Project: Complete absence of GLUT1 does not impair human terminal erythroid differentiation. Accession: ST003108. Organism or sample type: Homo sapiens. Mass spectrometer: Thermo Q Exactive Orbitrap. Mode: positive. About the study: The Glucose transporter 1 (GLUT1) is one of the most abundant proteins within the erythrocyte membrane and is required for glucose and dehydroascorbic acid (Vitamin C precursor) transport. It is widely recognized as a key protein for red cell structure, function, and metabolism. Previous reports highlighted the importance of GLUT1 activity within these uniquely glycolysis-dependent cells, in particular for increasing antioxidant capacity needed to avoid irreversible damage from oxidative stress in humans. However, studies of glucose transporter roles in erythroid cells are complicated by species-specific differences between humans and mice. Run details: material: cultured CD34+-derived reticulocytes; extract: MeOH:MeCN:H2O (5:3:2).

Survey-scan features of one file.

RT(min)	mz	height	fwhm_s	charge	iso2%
2.81	407.847	5.5e3	4	-	-
2.82	540.446	6.1e4	5	1	-
2.82	545.401	2.0e4	5	-	-
2.82	207.017	7.2e3	32	-	-
2.83	501.375	4.8e4	5	1	-
2.83	99.014	1.1e4	27	-	-
2.83	524.451	9.9e3	4	-	-
2.83	90.056	6.6e3	5	-	-
2.83	148.087	5.7e3	8	-	-
2.84	457.349	1.3e5	5	1	-
2.84	452.394	1.0e5	5	-	-
2.84	496.420	8.1e4	5	1	-
2.84	480.425	2.1e4	4	-	-
2.84	564.365	1.8e4	4	1	-
2.84	810.499	1.8e4	19	-	-
2.84	774.631	7.9e3	10	-	-
2.84	623.447	7.3e3	8	-	-
2.84	445.367	6.9e3	2	-	-
2.84	676.545	6.8e3	8	-	-
2.85	413.323	1.1e5	5	-	-
2.85	436.399	3.7e4	5	1	-
2.85	409.371	2.7e4	5	-	-
2.85	195.123	2.6e4	5	-	-
2.86	110.520	5.8e3	5	-	-
2.87	110.020	2.9e5	43	-	-
2.87	369.297	1.5e5	5	1	-
2.87	364.341	6.1e4	5	1	-
2.87	151.096	5.2e4	4	-	-
2.87	392.373	4.2e4	5	-	-
2.87	542.321	2.6e4	7	1	-
2.87	354.336	2.4e4	3	-	-
2.87	376.318	1.8e4	3	-	-
2.87	99.513	1.7e4	33	-	-
2.87	308.294	1.3e4	2	-	-
2.87	650.437	7.5e3	8	-	-
2.87	239.148	6.9e3	4	-	-
2.87	223.180	4.9e3	4	-	-
2.87	98.513	1.2e5	31	-	-
2.87	325.271	7.5e4	5	1	-
2.87	226.180	5.8e4	3	-	-
